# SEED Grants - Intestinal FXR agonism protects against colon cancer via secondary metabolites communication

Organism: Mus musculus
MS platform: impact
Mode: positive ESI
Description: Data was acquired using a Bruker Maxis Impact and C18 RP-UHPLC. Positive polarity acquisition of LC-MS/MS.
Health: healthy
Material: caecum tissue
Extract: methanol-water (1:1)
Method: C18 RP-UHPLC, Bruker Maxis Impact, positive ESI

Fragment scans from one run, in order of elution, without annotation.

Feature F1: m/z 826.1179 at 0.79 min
strong (>30%): 188.0704 622.0287
medium (5-30%): 205.0963 623.0335
weak (<5%): 146.0615 189.0724 540.0070 624.0384

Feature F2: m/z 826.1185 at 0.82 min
strong (>30%): 188.0702 622.0287
medium (5-30%): 205.0968 623.0314
weak (<5%): 146.0594 189.0733 206.0991 540.0074 624.0325

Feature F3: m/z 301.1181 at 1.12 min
strong (>30%): 301.1182
medium (5-30%): 86.0990 98.0596 119.0839 135.0916 139.0449 167.0302 169.1303 184.0694 200.1139 217.1360 218.0367 241.0899 245.1260 255.1109 274.0645
weak (<5%): 120.0817 130.0647 140.0070 140.0710 141.0954 142.1206 143.0920 147.1470 149.1055 153.1362 160.0818 169.0453 170.1004 175.0830 196.1128 227.0950 233.1067 256.1098 284.2957 285.1381

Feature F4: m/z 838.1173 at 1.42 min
strong (>30%): 622.0292
medium (5-30%): 144.0798 623.0311
weak (<5%): 86.0544 116.0670 149.0094 170.0440 204.0874 217.0932 218.0835 219.1179 239.1402 247.1155 254.1138 337.0221 348.1105 368.1335 399.9739 434.1334 448.9077 467.1014 472.0496 488.0792 499.1178 523.0455 526.7979 544.0609 549.9792 550.1343 606.1587 620.9788 622.1649 624.0303 706.0448 738.0136 753.2441

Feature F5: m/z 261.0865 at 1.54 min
strong (>30%): 170.0619
medium (5-30%): 103.0581 116.0469 118.0633 131.0530 136.9481 138.0095 142.0683 144.9794 145.0751 149.0088 151.0332 160.0757 164.1254 167.0196 171.0636 178.0327 186.9549 188.0730 189.0776 196.0568 197.0930 211.9202 216.9668 229.0390
weak (<5%): 184.0325

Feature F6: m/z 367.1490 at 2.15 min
strong (>30%): 162.0542 208.0598
medium (5-30%): 110.0697 116.9896 134.0590 185.1267 187.0595 209.0679 229.0177 245.0664 272.9248 365.1664
weak (<5%): 124.0364 146.0897 159.0769 161.8552 180.1028 189.1036 190.0321 210.0637 216.0380 220.1022 223.0556 227.1465 228.1015 233.0829 240.0611 249.1001 254.0560

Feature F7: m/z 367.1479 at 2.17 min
strong (>30%): 162.0543 208.0612
medium (5-30%): 96.0814 103.0511 120.0840 133.0464 133.0675 134.0613 139.0213 147.1015 153.1027 156.0788 156.1037 161.1061 163.0617 167.9962 193.0019 195.0899 204.1040 209.1350 221.1058 222.0854 227.0979 233.0168 241.1127 242.0664 242.0954 246.0963 270.0582 273.1492 298.2367 313.3478 344.0568 346.0807

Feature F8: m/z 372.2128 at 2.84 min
strong (>30%): 98.0951 112.1104 211.1805
medium (5-30%): 84.0446 95.0613 96.0823 136.0717 136.0987 142.0490 148.0607 151.1221 155.1196 160.0651 164.0788 175.1225 181.0610 183.1124 183.1864 188.0689 190.1103 206.0678 210.0788 212.1746 217.0789 230.0412 239.1733 240.0804 242.1594 247.1467 253.0924 255.1332 273.1448 294.9650 323.6943 354.2008 370.1910

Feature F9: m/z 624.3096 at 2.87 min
strong (>30%): 622.0288
medium (5-30%): 477.9900 540.0057
weak (<5%): 289.9444 331.9514 351.9604 393.9704 413.9774 415.9735 455.9863 475.9929 541.0114 558.0196

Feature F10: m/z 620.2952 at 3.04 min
strong (>30%): 477.9890 540.0056 558.0160
medium (5-30%): 269.9368 289.9458 331.9528 351.9610 393.9690 413.9728 415.9702 455.9882 457.9831 475.9941 541.0076
weak (<5%): 125.9925 204.9741 247.9292 274.9349 287.9460 290.9259 291.9380 309.9478 310.9957 311.9498 329.9563 333.9485 349.9622 353.9510 371.9662 373.9628 391.9763 395.9628 478.9854 494.0099 519.9971 559.0235

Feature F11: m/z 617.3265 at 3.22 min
strong (>30%): 136.0751 175.1156 201.1213 213.1229 249.1633 255.1441 272.1709 277.1540 413.9817 455.9888 475.9994 477.9869 540.0042
medium (5-30%): 84.0823 86.0979 101.0701 110.0681 187.1004 206.9666 208.1146 209.1236 250.1612 278.1216 289.9400 304.1340 311.1670 365.1910 420.1328 431.1018 442.1894 451.2459 479.2851 484.2491 492.6544 541.2723 545.2557

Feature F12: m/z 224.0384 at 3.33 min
strong (>30%): 178.0307 179.0372 224.0405
medium (5-30%): 61.9738 115.9834 120.0796 123.0136 128.0592 135.0824 150.0706 165.0219 165.0960 166.0226 167.0222 181.0499 183.0022 184.9955 206.0406 206.9797 209.0198 210.0191 211.0915
weak (<5%): 132.9629 145.0504 160.0352 179.0719 192.0574

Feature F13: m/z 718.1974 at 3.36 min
strong (>30%): 392.0756 393.0787 536.1214 716.1782 718.2008
medium (5-30%): 86.1000 120.0806 136.0762 145.0463 147.1114 148.0596 245.1153 277.1613 344.1569 348.0868 373.2142 374.0635 375.0710 421.0924 537.1246 585.2132 622.0165 699.1812 701.9318
weak (<5%): 128.0732 302.0849 324.1432 375.1933 394.0834 469.1478 521.6956 522.5613 538.2568 551.0610 646.8060 690.5781

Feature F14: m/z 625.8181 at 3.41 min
strong (>30%): 623.0320
medium (5-30%): 187.1428 540.0048 541.0106 622.0284 624.0346
weak (<5%): 129.1010 131.1201 166.0845 188.1453 206.9709 215.1387 289.9429 331.9537 332.9503 351.9553 393.9694 394.9784 413.9781 414.9779 415.9754 416.9803 455.9844 456.9904 475.9990 476.9983 477.9882 478.9915 542.0086 559.0179

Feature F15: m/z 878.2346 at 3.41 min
strong (>30%): 536.1198 537.1192 698.1755 878.2331
medium (5-30%): 84.0794 116.0673 145.0484 155.1202 185.1008 192.0733 211.0771 215.1417 216.1199 229.1142 231.0976 315.1602 348.0841 374.0642 375.0762 392.0758 497.2472 526.1898 538.1193 564.1277 634.2545 662.2393 665.1887 677.1909 680.1603 689.1576 699.1713 700.1680 700.2073 716.1760 777.1844 830.2986

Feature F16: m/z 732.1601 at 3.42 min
strong (>30%): 348.0866 408.0532
medium (5-30%): 349.0919 374.0637 390.0457 409.0564 552.0999 732.1600
weak (<5%): 85.0209 100.0669 117.0591 129.1052 136.0767 137.0615 139.0472 173.1173 201.0970 213.1319 217.0805 225.1299 226.1172 245.1153 323.0681 375.0681 387.1888 389.2449 391.0453 410.0486 477.1438 601.7676 615.5250 622.0280 623.0372 643.9854 672.7644 730.2620

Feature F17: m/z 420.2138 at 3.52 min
strong (>30%): 146.0956
medium (5-30%): 112.1109 147.0976 187.0830 203.0342 204.0452 216.0446 259.1764 277.0663 304.1166 307.1274 313.0978 332.1407 376.1385
weak (<5%): 101.0711 102.0561 109.0303 113.1165 187.0224 192.1023 193.0980 194.0801 231.0000 231.0566 233.0725 245.0422 249.1621 258.1507 260.0375 276.1686 287.1765 293.1475 294.1542 303.1122 329.0499 418.1412

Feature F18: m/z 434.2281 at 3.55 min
strong (>30%): 146.0975
medium (5-30%): 84.0459 112.1095 121.0311 132.0727 147.0998 182.0650 188.1486 192.1047 205.0824 214.1386 215.0832 217.0355 218.1430 229.1347 231.0578 235.1193 259.1816 260.1893 276.0959 277.0699 284.1103 290.0736 303.1666 305.1001 314.0548 315.1693 317.7486 321.1303 322.1396 323.1840 327.1137 348.1622 378.7367 381.1895 390.1491

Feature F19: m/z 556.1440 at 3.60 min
strong (>30%): 348.0883 374.0665 392.0764 556.1443
medium (5-30%): 349.0947 375.0713 393.0812 554.1310
weak (<5%): 120.0830 124.0761 129.1040 136.0722 154.0949 159.0871 166.0849 176.0711 182.0593 188.0652 201.0827 224.0992 252.1551 267.1028 304.1335 335.1259 350.0889 376.0757 381.0717 394.0739 394.1591 410.1203 425.1769 434.0826 464.1368 471.1124 494.1077 536.1210

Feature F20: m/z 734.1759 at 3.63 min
strong (>30%): 348.0863 374.0605 390.0432 391.0433 408.0543 552.0931 734.1747
medium (5-30%): 156.0752 201.1219 212.1057 229.1359 284.1579 392.0430 409.0585 410.0572 471.2804 534.0815 535.0822 553.1026 622.0308 731.3712 732.1631
weak (<5%): 166.0882 186.0943 272.1216 293.0752 349.0870 375.0749 391.0996 489.6794 554.0853 576.2280 597.1744 628.1106 714.1489 715.1469

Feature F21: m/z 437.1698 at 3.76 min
strong (>30%): 378.0982
medium (5-30%): 91.0549 110.0681 140.0708 154.0169 167.0692 178.0337 181.0759 185.1373 187.0856 191.0914 195.0833 204.0472 209.0580 216.0480 222.1123 231.1998 233.0707 235.0852 249.1109 251.0760 259.0518 277.0624 281.0334 327.1137 328.0912 330.1213 346.0695 348.1216 349.0706 379.0966 390.1489 392.1624 420.1451 421.1444 437.1668

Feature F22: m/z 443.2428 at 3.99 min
strong (>30%): 177.0539
medium (5-30%): 115.0846 129.1019 145.0303 149.0625 178.0564 265.1552 371.2524
weak (<5%): 104.0544 130.0698 137.0588 137.0936 147.0327 151.0359 159.0889 171.0606 188.1167 189.1093 205.0978 207.1069 211.1485 212.1421 223.1044 239.0786 252.1932 257.1288 265.9909 275.1628 284.1601 301.1642 304.0141 305.1644 327.1126 355.9515 369.2020 371.2004

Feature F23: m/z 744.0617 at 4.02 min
strong (>30%): 230.0775 329.1452 459.2581
medium (5-30%): 120.0796 137.0570 167.0791 183.1123 185.0562 188.0794 197.1265 200.1468 202.0872 213.0518 216.0981 224.1086 251.1017 295.1419 297.1305 301.1498 311.1690 313.1440 315.1643 330.1463 442.2331 443.2325 460.2502 514.2412 515.2795 606.3188 607.3345 608.2770 657.3204 658.3304 677.3620 729.8826 730.9014

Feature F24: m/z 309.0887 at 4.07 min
strong (>30%): 263.0816
medium (5-30%): 180.0815 205.0743 206.0842 207.0909 217.0760 234.0789 235.0869 264.0853 281.0916
weak (<5%): 181.0835 192.0688 193.0782 208.0899 216.0744 218.0793 221.0708 232.0619 236.0716 265.0889 282.0941 291.0753 309.0869

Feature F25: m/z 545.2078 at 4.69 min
strong (>30%): 411.2190 429.2327 447.2424 527.1996 543.3271
medium (5-30%): 355.2637 393.2071 409.1783 410.1854 412.2230 413.2183 427.2023 429.3050 430.2319 448.2448 465.2513 491.1789 509.1915 525.3226 528.2011 529.2065 545.2117
weak (<5%): 157.1046 213.1646 246.1920 267.1799 349.1680 359.1417 394.2060 415.2404 429.1844 431.2365 470.3020 492.1875 510.1882 527.3005

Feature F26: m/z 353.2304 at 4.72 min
strong (>30%): 302.0828 348.0871
medium (5-30%): 149.0139 149.0967 157.1246 159.0825 166.1129 169.1008 203.1458 204.0877 210.1462 219.0940 221.0559 246.0963 259.1429 277.0924 285.0548 286.0935 287.0707 287.1047 296.0683 304.0883 305.0957 305.1992 306.0797 309.0820 327.7834 329.0671 330.0761 331.0755 331.2127 339.0757 347.0850 349.0908 350.7499 353.2332

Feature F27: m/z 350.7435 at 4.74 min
strong (>30%): 348.0874
medium (5-30%): 118.0765 153.0920 259.0768 263.0964 286.0880 287.0709 288.0721 302.0800 308.0775 319.0586 320.0656 329.0646 330.0780 338.0701 349.0869 349.1308
weak (<5%): 79.0550 109.1053 112.9689 119.0847 136.0732 158.9782 189.0701 194.0954 206.1040 233.1901 261.0655 264.0700 275.0752 286.9332 289.0434 304.0937 316.0718 331.0823 334.1212

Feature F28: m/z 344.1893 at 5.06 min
strong (>30%): 239.1475 240.1504
medium (5-30%): 127.0197 155.1425 185.1338 222.1827 223.1677 240.1938 284.1652 344.1855
weak (<5%): 81.0707 92.0473 97.0773 111.0276 119.0893 122.1030 123.0276 124.0303 128.9932 131.0809 143.0829 150.0694 154.0319 163.1520 169.0648 181.1017 189.1659 195.1709 199.1124 205.0886 224.1737 242.1433 246.1837 246.9699 262.1813 270.0472

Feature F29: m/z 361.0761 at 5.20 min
strong (>30%): 348.0869
medium (5-30%): 302.0833 304.0966 349.0898 361.0764
weak (<5%): 110.0529 189.0659 259.0759 260.0793 270.2379 273.0839 276.0981 286.0951 291.2828 300.0669 301.0712 303.0860 305.0984 312.0696 320.0903 328.0594 329.0617 330.0792 346.0722 350.0920

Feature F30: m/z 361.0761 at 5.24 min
strong (>30%): 348.0858
medium (5-30%): 123.1147 302.0783 304.0959 328.0610 330.0741 349.0844 350.0963
weak (<5%): 105.0321 105.0630 131.0043 133.0607 137.0347 170.9901 184.1205 187.1482 201.0307 201.1210 222.1456 226.1448 230.0698 234.0885 243.1994 247.9965 254.9349 271.0714 289.0790 290.0216 291.2793 303.0912 305.1056 313.9535 316.9403 320.0830 321.0956 331.1021

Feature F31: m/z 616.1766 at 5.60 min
strong (>30%): 557.1627 616.1757
medium (5-30%): 558.1633 559.1649 614.1783
weak (<5%): 102.0534 168.9752 175.1458 180.9957 192.0530 193.1605 208.0300 217.1961 225.9828 227.1480 230.0647 246.9276 253.1947 266.0360 276.9797 292.0756 338.0383 412.8097 497.2619 498.1479 499.1673 537.2806 541.7731 543.1418 555.1660 556.1713 557.2553 574.2929 579.2605 591.3118 614.2925

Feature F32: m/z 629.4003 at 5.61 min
strong (>30%): 629.4031
medium (5-30%): 140.0651 175.1201 221.1875 357.2314 469.1147 527.2272 549.3212 552.5072 622.0363 627.3842
weak (<5%): 93.0684 159.1292 163.1458 180.0979 195.1156 196.0733 268.2345 297.1296 320.8425 333.1557 405.2123 423.1330 427.1583 447.2204 459.2238 467.2751 481.7704 489.5674 520.9343 551.2164 591.4012 593.3337 596.2802 603.1194 614.1704

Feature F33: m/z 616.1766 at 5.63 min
strong (>30%): 557.1628 616.1768
medium (5-30%): 558.1669 614.1821
weak (<5%): 118.0851 130.0615 136.0791 140.0666 146.0333 151.1102 181.1111 194.1668 229.1078 351.1090 397.1905 419.2818 438.2601 477.9893 498.1611 499.1443 521.2697 523.2939 523.3710 524.2917 527.2848 555.1703 557.3088 559.1674 586.1138 593.2975 594.2872 596.2591 609.3080 613.3495 614.2739 614.3987

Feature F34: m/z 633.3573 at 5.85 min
strong (>30%): 633.3546
medium (5-30%): 105.0706 107.0872 110.0695 119.0830 130.0859 144.1054 171.1125 175.1525 201.1608 274.1068 343.1856 411.2587 456.3019 472.3433 495.2404 504.3170
weak (<5%): 91.0545 132.0917 137.0574 147.1174 174.0282 179.1034 180.1203 186.0933 211.1449 215.1739 233.9242 242.0666 412.2710 441.0912 543.2661 557.2521 568.2787 593.2318 598.2579

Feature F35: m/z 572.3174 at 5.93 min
strong (>30%): 238.2517
medium (5-30%): 98.9837 207.0057 239.2586 243.0274 256.2653 286.0676 336.2292 480.2699
weak (<5%): 109.0256 142.0224 149.0112 162.1122 181.0579 184.0373 203.1824 213.1722 225.0153 232.0396 236.1953 251.0428 257.2557 268.0578 281.0367 290.2152 372.2811 427.1239 428.1969 431.2507 432.2503 462.2627 481.2776 508.0847 528.2657 555.3857 563.2841

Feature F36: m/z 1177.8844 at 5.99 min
strong (>30%): 357.2793
medium (5-30%): 129.1016 284.1712 358.2830 359.2812 375.2907 413.2652 785.5936 786.5994
weak (<5%): 96.0446 138.0553 144.0780 166.0876 169.0656 185.1572 187.0697 278.1574 313.1903 415.2933 464.2644 524.2878 555.3013 560.2227 592.8374 642.8144 644.6319 673.7938 748.3627 767.5839 783.4602 806.2126 964.8513 986.0015 998.9718 1132.2743 1141.5426

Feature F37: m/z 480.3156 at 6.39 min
strong (>30%): 480.3146
weak (<5%): 95.0842 99.0514 110.0749 124.0842 124.9991 126.0680 149.1362 184.0865 189.1252 196.1130 197.1515 203.0635 205.1617 219.1335 227.0015 242.2507 251.1843 258.9770 264.0649 281.2254 289.1770 315.9938 316.9739 339.8303 351.2555 354.9814 366.2875 398.2798 406.2909 412.3435 420.3080 424.3210 433.1880 477.3785 478.8012

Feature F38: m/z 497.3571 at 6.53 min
strong (>30%): 184.0728
medium (5-30%): 104.1065 185.0774 497.3536
weak (<5%): 86.0966 124.9998 258.1096 313.2726 314.2739 478.3259 479.3354

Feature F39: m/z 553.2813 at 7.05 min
strong (>30%): 553.2804
medium (5-30%): 509.2470 525.2830 535.2789 551.3643
weak (<5%): 113.0701 116.0677 120.0800 151.0242 170.0601 175.0344 177.1113 190.9571 193.1539 197.1175 215.1793 240.2635 245.9534 266.8176 272.0755 323.3188 347.2553 394.9529 416.1892 421.1930 435.2141 441.8992 443.5306 451.2319 452.2568 453.2656 465.2334 477.6826 481.3049 510.2691 538.2637

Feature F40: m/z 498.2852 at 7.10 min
strong (>30%): 197.1186 211.1337
medium (5-30%): 196.1116 198.1193 210.1263 212.1371 498.2851
weak (<5%): 104.1081 127.0854 165.0857 166.0736 184.0721 186.0195 208.1361 213.1545 214.9543 221.0895 223.9698 225.1491 228.8214 232.0923 233.0454 250.0753 310.9598 327.2869 330.2161 344.9967 354.0359 363.2221 385.1513 399.1994 458.5051 471.1315 483.2531 495.3423 496.3538
